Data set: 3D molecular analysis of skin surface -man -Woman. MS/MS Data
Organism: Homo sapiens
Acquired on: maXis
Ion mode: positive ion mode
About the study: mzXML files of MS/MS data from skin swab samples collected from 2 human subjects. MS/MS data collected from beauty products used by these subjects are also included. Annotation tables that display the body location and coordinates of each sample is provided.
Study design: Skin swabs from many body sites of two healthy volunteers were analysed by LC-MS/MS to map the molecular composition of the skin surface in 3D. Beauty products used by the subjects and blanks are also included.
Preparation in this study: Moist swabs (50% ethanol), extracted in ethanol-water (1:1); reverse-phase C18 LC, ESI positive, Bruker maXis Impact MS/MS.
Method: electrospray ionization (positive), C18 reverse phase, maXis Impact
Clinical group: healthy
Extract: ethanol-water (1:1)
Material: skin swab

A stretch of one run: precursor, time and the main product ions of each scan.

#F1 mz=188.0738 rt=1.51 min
* 101.984   22
* 114.951   23
* 117.060   45
* 118.065   77
* 129.055   40
* 143.069   35
* 143.076   39
* 145.935   32
* 146.060   59
* 188.071   100

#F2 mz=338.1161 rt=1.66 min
* 179.983   22
* 192.059   100
* 220.015   70
* 233.781   65
* 267.006   68
* 295.188   40
* 311.188   63
* 317.139   47
* 336.189   63
* 336.225   57

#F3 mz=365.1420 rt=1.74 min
* 136.004   44
* 155.825   39
* 162.915   41
* 169.142   44
* 206.950   48
* 225.030   100
* 243.099   68
* 301.144   47
* 319.152   53
* 348.273   79

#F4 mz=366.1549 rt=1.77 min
* 196.088   100
* 205.099   60
* 287.072   69
* 295.907   100
* 322.958   82
* 361.066   38
* 362.216   82
* 364.253   49

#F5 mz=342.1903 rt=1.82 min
* 105.032   58
* 112.042   19
* 120.060   29
* 163.072   100
* 164.079   41
* 183.088   32
* 229.063   33
* 324.318   35
* 339.283   10

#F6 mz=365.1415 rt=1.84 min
* 191.108   45
* 272.143   20
* 305.933   100
* 322.196   71
* 325.031   65
* 342.163   29
* 363.387   30

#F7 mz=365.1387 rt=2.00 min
* 221.029   10
* 254.920   11
* 273.099   9
* 328.933   10
* 329.088   8
* 330.900   8
* 340.160   8
* 342.996   9
* 363.137   9
* 365.134   100

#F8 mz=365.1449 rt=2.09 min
* 164.990   100
* 210.260   64
* 251.094   75
* 305.916   91
* 322.193   64
* 341.226   73
* 349.244   76
* 350.711   72
* 355.708   67
* 363.195   73

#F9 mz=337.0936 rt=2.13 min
* 118.144   70
* 232.839   100
* 243.037   74
* 253.014   70
* 281.101   70
* 284.757   85
* 293.167   72
* 294.184   72
* 314.151   61
* 319.220   96

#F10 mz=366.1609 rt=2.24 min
* 164.918   66
* 201.083   63
* 211.064   78
* 237.052   85
* 258.252   72
* 270.236   67
* 281.184   67
* 290.302   72
* 298.030   78
* 328.187   100

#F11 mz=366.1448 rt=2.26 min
* 232.732   53
* 239.944   38
* 240.290   34
* 282.133   50
* 283.130   49
* 309.200   51
* 325.078   38
* 338.089   60
* 361.209   49
* 366.142   100

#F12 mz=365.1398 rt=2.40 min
* 120.079   100
* 229.070   95
* 239.230   69
* 253.020   82
* 282.069   84
* 300.927   82
* 304.230   76
* 331.215   75
* 363.115   76
* 363.153   91

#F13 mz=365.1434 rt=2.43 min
* 97.992   74
* 124.972   63
* 220.104   100
* 235.265   74
* 256.081   58
* 319.170   60
* 323.032   61
* 331.102   75
* 332.037   60
* 363.182   68

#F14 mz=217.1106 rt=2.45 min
* 110.072   90
* 144.072   71
* 144.979   98
* 145.089   76
* 148.970   69
* 156.111   86
* 185.081   81
* 191.136   90
* 201.153   100
* 215.013   76

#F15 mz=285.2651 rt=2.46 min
* 130.997   56
* 170.200   56
* 177.172   74
* 231.032   67
* 260.991   58
* 264.171   100
* 266.245   56
* 267.152   59
* 283.123   61
* 283.155   61

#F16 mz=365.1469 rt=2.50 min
* 93.879   78
* 104.958   78
* 234.076   70
* 237.015   100
* 252.754   72
* 281.110   67
* 296.016   60
* 313.696   93
* 341.233   66
* 363.114   60

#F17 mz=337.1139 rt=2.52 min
* 136.073   86
* 205.187   100
* 221.227   64
* 224.093   72
* 282.751   84
* 294.221   98
* 310.759   96
* 319.742   64
* 335.105   66
* 335.186   82

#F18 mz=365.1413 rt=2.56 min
* 137.829   7
* 161.028   7
* 184.021   7
* 209.075   8
* 281.010   7
* 298.074   8
* 314.673   8
* 355.651   7
* 363.209   8
* 365.136   100

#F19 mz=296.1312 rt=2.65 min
* 103.052   75
* 117.062   67
* 120.077   100
* 232.001   79
* 257.242   62
* 257.775   71
* 272.911   77
* 278.098   73
* 279.081   67
* 288.158   92

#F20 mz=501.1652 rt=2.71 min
* 179.143   22
* 181.077   25
* 199.124   22
* 213.080   26
* 224.109   22
* 283.148   22
* 283.161   26
* 291.082   26
* 303.082   23
* 501.159   100

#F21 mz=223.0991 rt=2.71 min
* 97.976   14
* 141.960   20
* 159.962   14
* 161.127   16
* 163.076   13
* 181.088   14
* 198.980   12
* 204.006   14
* 205.117   15
* 223.096   100

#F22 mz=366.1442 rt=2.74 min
* 100.990   36
* 151.037   28
* 182.125   34
* 243.015   32
* 243.102   29
* 296.074   39
* 320.070   36
* 325.049   35
* 335.948   30
* 366.141   100

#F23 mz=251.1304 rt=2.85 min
* 78.074   80
* 129.109   67
* 184.056   71
* 185.040   88
* 189.127   71
* 191.068   80
* 209.066   100
* 213.074   77
* 227.950   71
* 234.161   83

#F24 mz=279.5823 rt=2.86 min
* 172.022   29
* 193.081   22
* 221.073   22
* 256.728   26
* 259.065   100
* 263.091   22
* 268.067   63
* 269.075   26
* 273.017   22
* 277.124   23

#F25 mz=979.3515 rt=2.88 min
* 191.004   30
* 272.159   28
* 295.992   29
* 392.196   40
* 448.983   27
* 498.131   32
* 501.161   100
* 502.156   30
* 540.204   24
* 690.281   30

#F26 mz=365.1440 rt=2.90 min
* 124.870   55
* 135.049   100
* 139.040   68
* 167.066   92
* 251.127   72
* 315.977   58
* 317.132   77
* 339.217   58
* 355.096   82
* 358.197   63

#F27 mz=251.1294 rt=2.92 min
* 121.104   80
* 123.077   92
* 168.028   78
* 171.050   90
* 185.122   92
* 197.042   76
* 211.983   85
* 234.076   100
* 249.109   90
* 249.148   83

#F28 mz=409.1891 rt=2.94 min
* 206.195   12
* 215.995   14
* 266.070   13
* 274.723   16
* 278.059   18
* 283.079   14
* 295.127   15
* 391.349   14
* 405.989   13
* 409.185   100

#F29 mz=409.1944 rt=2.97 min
* 185.105   61
* 232.040   65
* 262.159   74
* 264.106   63
* 278.155   100
* 290.084   59
* 305.032   72
* 306.107   59
* 342.093   68
* 393.190   58

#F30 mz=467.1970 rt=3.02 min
* 158.991   79
* 166.905   95
* 282.132   96
* 293.124   84
* 311.349   75
* 314.098   79
* 333.180   81
* 384.957   79
* 399.657   100
* 465.208   84

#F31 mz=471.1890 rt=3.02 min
* 181.044   83
* 238.060   81
* 239.032   83
* 262.749   81
* 264.099   98
* 281.127   83
* 338.158   81
* 382.111   100
* 387.096   100
* 469.256   81

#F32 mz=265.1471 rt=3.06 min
* 123.110   58
* 166.034   59
* 182.827   60
* 202.089   100
* 209.122   57
* 218.106   65
* 227.073   59
* 245.083   57
* 249.109   96
* 263.121   90

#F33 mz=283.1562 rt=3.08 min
* 107.079   66
* 140.044   58
* 169.072   60
* 181.047   63
* 247.253   63
* 251.093   66
* 263.123   66
* 265.136   99
* 266.138   80
* 281.130   100

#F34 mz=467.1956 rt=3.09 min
* 88.123   93
* 251.130   93
* 265.145   73
* 268.161   75
* 269.133   71
* 323.064   82
* 367.183   68
* 388.107   96
* 445.199   79
* 462.233   100

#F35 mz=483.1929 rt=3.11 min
* 123.002   15
* 153.052   23
* 181.055   30
* 231.062   19
* 343.088   17
* 415.204   17
* 450.468   16
* 479.534   21
* 481.568   20
* 483.186   100

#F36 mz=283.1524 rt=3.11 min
* 109.059   16
* 115.070   15
* 133.083   16
* 165.087   16
* 167.111   17
* 183.066   16
* 265.133   22
* 265.158   16
* 281.138   32
* 283.149   100

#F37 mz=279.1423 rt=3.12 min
* 120.079   68
* 136.059   67
* 137.099   65
* 166.084   99
* 167.085   59
* 237.100   71
* 238.174   57
* 238.878   61
* 247.053   68
* 277.119   100

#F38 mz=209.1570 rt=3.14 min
* 124.999   74
* 135.063   100
* 149.057   81
* 151.113   74
* 153.020   62
* 157.100   83
* 163.976   62
* 164.104   96
* 183.153   74
* 193.122   75

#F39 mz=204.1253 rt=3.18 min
* 82.905   20
* 132.098   22
* 149.060   17
* 158.115   100
* 183.080   20
* 185.989   18
* 186.113   30
* 202.134   15
* 202.159   17
* 204.123   19

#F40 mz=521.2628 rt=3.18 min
* 175.069   62
* 184.021   73
* 262.107   56
* 277.109   55
* 277.226   56
* 279.119   63
* 281.132   100
* 403.126   55
* 482.542   58
* 518.248   55

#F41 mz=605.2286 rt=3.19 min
* 211.074   91
* 242.066   100
* 245.145   91
* 247.031   98
* 329.084   98
* 372.665   100
* 428.658   97
* 450.008   91
* 532.175   89
* 603.306   98

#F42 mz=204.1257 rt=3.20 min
* 101.126   37
* 109.095   40
* 113.963   33
* 133.104   28
* 155.108   44
* 157.092   17
* 158.116   100
* 159.119   37
* 185.041   28
* 186.108   41

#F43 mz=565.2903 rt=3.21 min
* 145.118   39
* 271.072   47
* 293.989   41
* 331.171   42
* 337.109   59
* 443.966   40
* 499.594   47
* 562.246   42
* 563.157   100
* 563.778   48

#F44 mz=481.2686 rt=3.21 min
* 142.072   25
* 148.036   28
* 153.047   25
* 181.045   25
* 182.056   41
* 194.067   27
* 224.090   31
* 299.130   25
* 342.097   25
* 481.264   100

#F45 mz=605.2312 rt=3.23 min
* 167.065   36
* 230.047   37
* 293.137   43
* 307.104   39
* 365.133   36
* 369.212   41
* 518.177   35
* 518.821   35
* 519.170   41
* 603.196   100

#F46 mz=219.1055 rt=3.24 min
* 113.100   100
* 115.047   54
* 141.070   84
* 158.067   54
* 159.048   72
* 159.072   57
* 175.067   94
* 190.092   63
* 209.086   56
* 217.159   81

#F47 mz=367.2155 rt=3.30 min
* 131.084   20
* 160.170   22
* 181.044   17
* 210.086   21
* 292.070   17
* 309.690   17
* 310.082   21
* 323.862   19
* 365.131   100
* 365.185   18

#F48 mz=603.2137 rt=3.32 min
* 158.996   23
* 217.985   22
* 239.069   19
* 333.144   19
* 352.098   19
* 519.097   25
* 530.647   23
* 594.135   28
* 601.693   26
* 603.206   100

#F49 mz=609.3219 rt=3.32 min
* 122.839   61
* 265.139   62
* 309.123   54
* 341.185   54
* 350.099   58
* 365.143   100
* 377.066   55
* 404.114   53
* 434.804   61
* 481.345   59

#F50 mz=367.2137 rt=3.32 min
* 149.060   20
* 164.083   21
* 254.113   20
* 280.103   21
* 282.089   23
* 309.130   23
* 309.855   20
* 365.137   100
* 365.192   24
* 367.212   62

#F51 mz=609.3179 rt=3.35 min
* 145.070   21
* 188.058   28
* 323.176   22
* 365.136   37
* 368.077   21
* 408.149   26
* 475.217   23
* 501.054   23
* 601.572   22
* 609.314   100

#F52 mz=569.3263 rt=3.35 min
* 160.988   81
* 173.065   83
* 182.050   73
* 225.107   83
* 283.149   80
* 471.756   80
* 492.713   78
* 501.673   100
* 520.172   83
* 555.000   91

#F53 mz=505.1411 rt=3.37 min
* 177.165   52
* 191.138   54
* 209.151   100
* 210.156   46
* 267.161   84
* 307.086   68
* 371.241   40
* 410.057   48
* 500.978   48
* 503.163   46

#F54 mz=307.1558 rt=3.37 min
* 147.818   97
* 185.057   68
* 198.974   90
* 217.119   73
* 234.984   67
* 249.113   70
* 265.126   100
* 267.074   67
* 289.142   75
* 290.138   70

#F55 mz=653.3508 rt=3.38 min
* 138.061   62
* 155.060   57
* 175.037   54
* 181.053   100
* 187.976   57
* 307.158   68
* 337.111   86
* 351.177   70
* 369.222   79
* 403.482   70

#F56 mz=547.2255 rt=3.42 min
* 263.124   70
* 267.161   93
* 304.104   80
* 307.152   100
* 391.239   84
* 412.095   64
* 432.669   64
* 545.158   89
* 545.199   96
* 545.300   64

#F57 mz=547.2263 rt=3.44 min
* 146.076   68
* 207.022   65
* 247.103   63
* 267.157   100
* 390.164   62
* 463.137   67
* 482.058   67
* 544.728   70
* 545.196   63
* 545.281   86

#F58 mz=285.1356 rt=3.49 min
* 117.899   71
* 123.117   96
* 141.085   69
* 173.026   80
* 196.074   73
* 223.179   65
* 232.180   94
* 238.156   75
* 247.166   92
* 249.182   100

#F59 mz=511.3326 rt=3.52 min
* 168.064   13
* 215.054   11
* 233.121   11
* 267.154   100
* 328.110   11
* 426.058   11
* 466.131   11
* 503.275   13
* 509.101   11
* 509.243   15

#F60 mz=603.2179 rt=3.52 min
* 173.018   63
* 192.075   64
* 204.945   71
* 226.115   92
* 277.133   100
* 315.047   68
* 479.286   66
* 539.182   67
* 577.296   72
* 598.636   72

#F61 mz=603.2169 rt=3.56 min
* 207.071   71
* 273.122   81
* 300.150   85
* 309.788   86
* 374.120   81
* 385.028   72
* 419.160   83
* 530.923   90
* 554.542   78
* 579.345   100

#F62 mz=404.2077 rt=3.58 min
* 171.130   26
* 204.091   25
* 209.072   28
* 219.103   28
* 231.810   26
* 235.097   29
* 247.094   28
* 272.147   100
* 273.160   26
* 389.194   40

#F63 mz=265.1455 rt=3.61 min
* 85.048   38
* 147.043   33
* 169.085   38
* 171.063   39
* 205.083   34
* 209.123   100
* 217.085   44
* 245.068   34
* 249.161   78
* 249.198   39

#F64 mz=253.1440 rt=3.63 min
* 99.990   18
* 138.098   20
* 140.068   26
* 153.092   18
* 219.139   20
* 219.206   35
* 233.045   23
* 251.127   22
* 251.228   21
* 253.140   100

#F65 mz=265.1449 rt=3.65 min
* 111.077   39
* 123.119   50
* 154.996   38
* 185.111   38
* 209.861   47
* 231.133   58
* 231.154   39
* 249.148   88
* 263.124   100
* 263.156   46

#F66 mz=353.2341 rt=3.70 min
* 173.029   22
* 234.015   18
* 278.148   21
* 283.029   21
* 302.105   19
* 319.195   18
* 351.143   19
* 351.203   45
* 351.706   23
* 353.230   100

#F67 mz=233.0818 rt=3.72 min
* 125.951   53
* 135.051   39
* 153.984   38
* 158.961   39
* 193.083   38
* 212.099   46
* 212.900   44
* 213.094   48
* 229.992   53
* 231.097   100

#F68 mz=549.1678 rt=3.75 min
* 133.095   36
* 181.048   41
* 185.070   36
* 207.068   36
* 225.084   40
* 290.939   35
* 295.188   37
* 337.104   100
* 342.127   43
* 476.281   46

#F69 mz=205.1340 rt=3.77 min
* 78.911   24
* 85.976   69
* 123.079   61
* 145.053   51
* 158.079   45
* 178.121   100
* 179.063   60
* 182.115   63
* 186.101   60
* 187.216   51

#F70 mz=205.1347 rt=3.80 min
* 105.075   51
* 123.077   37
* 127.001   49
* 136.085   50
* 157.124   39
* 160.075   37
* 162.986   35
* 164.979   34
* 178.124   100
* 188.074   49

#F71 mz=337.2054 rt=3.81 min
* 133.065   53
* 149.089   58
* 178.999   52
* 219.133   64
* 261.138   51
* 267.064   64
* 296.043   100
* 304.115   58
* 327.120   52
* 335.190   73

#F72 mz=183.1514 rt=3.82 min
* 96.102   28
* 100.080   39
* 119.091   28
* 125.066   33
* 127.070   32
* 141.973   25
* 143.998   42
* 156.137   81
* 157.136   28
* 183.148   100

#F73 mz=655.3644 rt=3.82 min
* 138.817   51
* 248.987   41
* 365.190   39
* 469.011   39
* 548.684   45
* 588.825   42
* 652.344   73
* 652.875   100
* 653.196   39
* 653.329   67

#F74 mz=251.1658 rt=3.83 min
* 160.988   60
* 169.067   78
* 169.974   73
* 188.952   56
* 194.818   84
* 203.143   66
* 233.075   67
* 234.189   75
* 249.083   67
* 249.141   100

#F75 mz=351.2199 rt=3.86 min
* 260.123   24
* 273.188   24
* 287.018   26
* 297.202   23
* 310.861   26
* 312.724   24
* 313.079   24
* 331.180   24
* 349.130   25
* 349.200   100

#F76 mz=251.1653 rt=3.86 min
* 130.977   27
* 133.069   24
* 134.100   34
* 149.130   25
* 160.065   26
* 223.986   32
* 231.147   23
* 237.140   22
* 249.139   69
* 251.163   100

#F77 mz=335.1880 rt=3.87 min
* 127.108   74
* 191.017   63
* 198.069   78
* 219.071   66
* 263.095   62
* 269.176   100
* 276.134   66
* 279.118   71
* 301.669   93
* 333.225   66

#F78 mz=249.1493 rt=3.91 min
* 128.957   13
* 135.044   12
* 190.070   13
* 196.102   14
* 215.110   14
* 218.142   13
* 229.145   13
* 235.110   12
* 247.097   14
* 249.145   100

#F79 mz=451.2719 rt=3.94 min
* 185.133   22
* 238.980   27
* 251.134   26
* 265.145   23
* 370.092   26
* 377.082   26
* 417.227   24
* 420.130   28
* 449.245   59
* 451.266   100

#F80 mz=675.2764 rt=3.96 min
* 151.037   100
* 169.051   38
* 203.018   21
* 259.167   20
* 313.088   81
* 327.166   24
* 341.152   21
* 411.183   35
* 440.266   20
* 513.142   24

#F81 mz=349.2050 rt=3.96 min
* 131.086   62
* 144.084   63
* 164.961   78
* 177.047   63
* 217.134   62
* 261.827   70
* 273.105   63
* 289.081   63
* 292.084   62
* 347.145   100

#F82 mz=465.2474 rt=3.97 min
* 159.117   95
* 208.882   75
* 222.092   88
* 232.019   81
* 259.090   100
* 260.136   86
* 267.158   96
* 415.147   79
* 449.253   77
* 450.232   79

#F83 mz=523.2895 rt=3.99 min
* 216.068   63
* 290.078   62
* 295.148   88
* 308.043   64
* 328.161   64
* 360.102   60
* 456.901   56
* 490.269   70
* 521.302   100
* 521.563   70

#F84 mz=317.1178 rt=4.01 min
* 105.067   15
* 141.066   16
* 149.063   15
* 247.056   16
* 251.096   14
* 267.074   15
* 281.207   16
* 290.159   15
* 301.196   15
* 317.116   100

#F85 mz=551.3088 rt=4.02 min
* 161.064   57
* 237.156   38
* 339.126   51
* 410.151   37
* 441.151   100
* 544.654   39
* 546.323   45
* 547.629   41
* 549.302   63
* 551.311   72

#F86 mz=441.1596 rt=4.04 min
* 171.094   57
* 197.117   69
* 199.101   64
* 231.135   59
* 285.109   58
* 316.229   61
* 342.178   68
* 438.231   63
* 439.231   100
* 439.236   100

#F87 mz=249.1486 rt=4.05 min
* 115.055   74
* 130.993   84
* 175.148   84
* 177.111   72
* 188.072   100
* 207.097   64
* 221.011   66
* 232.071   69
* 247.094   66
* 247.166   64

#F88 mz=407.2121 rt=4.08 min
* 143.106   67
* 194.124   57
* 197.050   57
* 197.073   66
* 219.089   58
* 271.710   64
* 333.069   65
* 355.130   52
* 377.206   52
* 405.200   100

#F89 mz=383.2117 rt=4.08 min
* 98.047   35
* 125.090   43
* 182.107   36
* 191.070   31
* 235.095   46
* 244.137   30
* 281.191   32
* 295.188   33
* 329.248   76
* 381.178   100

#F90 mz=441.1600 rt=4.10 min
* 123.084   69
* 125.093   52
* 265.061   55
* 297.148   62
* 353.216   53
* 356.196   65
* 375.118   57
* 387.285   62
* 395.895   62
* 439.198   100

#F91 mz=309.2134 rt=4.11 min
* 136.072   55
* 215.048   58
* 222.122   66
* 238.073   63
* 251.160   100
* 274.212   56
* 291.190   74
* 299.165   66
* 307.146   55
* 309.217   58

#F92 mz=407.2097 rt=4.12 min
* 105.073   67
* 123.084   74
* 159.057   73
* 189.080   80
* 217.079   66
* 217.137   74
* 241.154   90
* 363.130   71
* 383.105   79
* 405.227   100

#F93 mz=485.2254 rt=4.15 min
* 140.113   36
* 159.027   34
* 246.100   34
* 273.122   33
* 297.062   33
* 299.107   35
* 367.040   34
* 442.207   33
* 456.412   36
* 485.223   100

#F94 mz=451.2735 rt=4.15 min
* 151.062   47
* 165.125   47
* 181.061   51
* 209.135   48
* 353.276   57
* 368.834   53
* 376.210   51
* 387.230   61
* 405.232   50
* 449.250   100

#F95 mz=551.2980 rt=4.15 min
* 175.088   58
* 308.109   57
* 335.153   57
* 345.190   55
* 351.201   57
* 452.144   69
* 455.090   55
* 533.288   73
* 549.290   100
* 551.302   82

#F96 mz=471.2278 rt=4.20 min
* 155.110   55
* 202.154   55
* 218.062   56
* 407.109   65
* 427.238   57
* 437.252   67
* 451.919   53
* 453.169   59
* 469.201   84
* 469.264   100

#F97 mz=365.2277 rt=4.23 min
* 121.065   41
* 161.096   47
* 167.073   59
* 175.111   42
* 195.098   54
* 246.044   50
* 249.116   45
* 265.141   58
* 287.942   38
* 363.174   100

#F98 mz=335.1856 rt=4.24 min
* 97.060   24
* 107.967   23
* 114.957   31
* 143.104   24
* 149.145   26
* 195.093   23
* 223.108   24
* 277.126   27
* 332.705   24
* 335.181   100

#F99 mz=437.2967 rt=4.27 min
* 133.081   44
* 135.035   34
* 155.063   42
* 200.105   36
* 232.134   34
* 261.148   37
* 363.892   42
* 385.186   41
* 435.234   100
* 435.269   66

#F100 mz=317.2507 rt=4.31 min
* 100.086   18
* 106.036   13
* 108.004   18
* 171.915   15
* 198.130   15
* 198.186   100
* 199.192   15
* 249.141   18
* 253.216   17
* 271.234   18

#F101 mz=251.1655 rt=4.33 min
* 96.894   38
* 129.174   35
* 158.089   38
* 173.933   39
* 177.826   32
* 203.929   40
* 207.133   42
* 234.957   48
* 249.111   45
* 249.144   100

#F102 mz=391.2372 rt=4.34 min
* 149.043   24
* 190.083   25
* 194.860   24
* 218.138   25
* 319.230   24
* 333.194   23
* 372.435   27
* 373.221   100
* 380.661   28
* 385.765   30

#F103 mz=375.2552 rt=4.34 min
* 117.067   73
* 125.101   72
* 198.186   77
* 200.192   73
* 325.904   79
* 358.170   79
* 360.245   70
* 373.114   82
* 373.208   100
* 373.699   70

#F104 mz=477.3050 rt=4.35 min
* 177.047   22
* 209.132   23
* 251.161   100
* 252.164   38
* 263.175   31
* 320.162   25
* 431.130   24
* 457.247   23
* 462.349   27
* 472.210   25

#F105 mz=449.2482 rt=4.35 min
* 164.890   87
* 186.103   85
* 207.133   100
* 232.058   98
* 244.068   85
* 341.122   92
* 342.078   96
* 389.194   92
* 413.308   94
* 446.262   92

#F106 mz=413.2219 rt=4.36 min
* 249.185   71
* 298.157   86
* 299.248   78
* 329.742   66
* 333.167   63
* 358.159   82
* 369.163   71
* 375.206   80
* 411.242   100
* 411.716   65

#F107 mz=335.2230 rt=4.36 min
* 147.033   43
* 169.095   38
* 210.153   48
* 221.074   37
* 239.119   35
* 261.142   36
* 275.152   35
* 304.337   39
* 333.166   42
* 333.199   100

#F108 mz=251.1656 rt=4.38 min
* 142.073   26
* 183.142   26
* 186.017   24
* 198.108   21
* 205.119   22
* 208.089   22
* 215.145   21
* 233.146   27
* 233.166   22
* 249.142   100

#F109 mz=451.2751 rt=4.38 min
* 251.124   93
* 251.166   100
* 261.107   85
* 267.172   96
* 294.184   87
* 353.785   87
* 378.237   84
* 393.212   87
* 430.239   93
* 431.230   87

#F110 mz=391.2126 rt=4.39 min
* 193.122   24
* 251.112   24
* 286.061   24
* 289.190   23
* 327.131   21
* 336.251   22
* 360.196   24
* 373.217   67
* 389.193   33
* 391.208   100

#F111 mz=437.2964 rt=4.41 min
* 195.102   88
* 207.093   72
* 219.139   69
* 254.126   72
* 305.171   71
* 349.228   72
* 380.693   78
* 381.672   71
* 403.242   71
* 435.239   100

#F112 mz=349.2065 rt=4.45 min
* 133.102   47
* 161.145   51
* 167.003   48
* 220.057   58
* 233.112   53
* 235.153   50
* 259.197   49
* 263.108   61
* 330.318   55
* 347.184   100

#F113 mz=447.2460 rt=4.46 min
* 129.068   48
* 249.142   49
* 271.166   52
* 303.096   49
* 307.164   49
* 335.115   60
* 349.184   100
* 393.226   57
* 411.248   52
* 431.273   57

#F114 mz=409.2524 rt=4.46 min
* 179.069   39
* 204.063   43
* 219.151   42
* 227.134   39
* 288.014   39
* 308.103   54
* 392.224   39
* 407.198   42
* 407.246   57
* 409.252   100

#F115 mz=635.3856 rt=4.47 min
* 317.172   78
* 421.156   72
* 439.157   77
* 440.142   78
* 487.902   100
* 547.851   75
* 600.139   78
* 632.226   67
* 633.352   100
* 635.378   78

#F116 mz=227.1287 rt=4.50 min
* 161.942   53
* 162.880   100
* 165.123   62
* 180.149   74
* 186.958   64
* 209.164   86
* 211.943   52
* 213.040   62
* 223.159   59
* 225.072   80

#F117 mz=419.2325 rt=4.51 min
* 181.044   37
* 213.116   43
* 227.134   63
* 231.121   60
* 245.137   92
* 310.175   40
* 401.217   100
* 402.218   33
* 417.223   38
* 419.237   71

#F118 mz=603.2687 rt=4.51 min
* 203.095   17
* 296.332   20
* 297.062   19
* 365.133   100
* 366.136   23
* 367.215   19
* 402.245   20
* 435.192   18
* 442.208   19
* 476.278   24
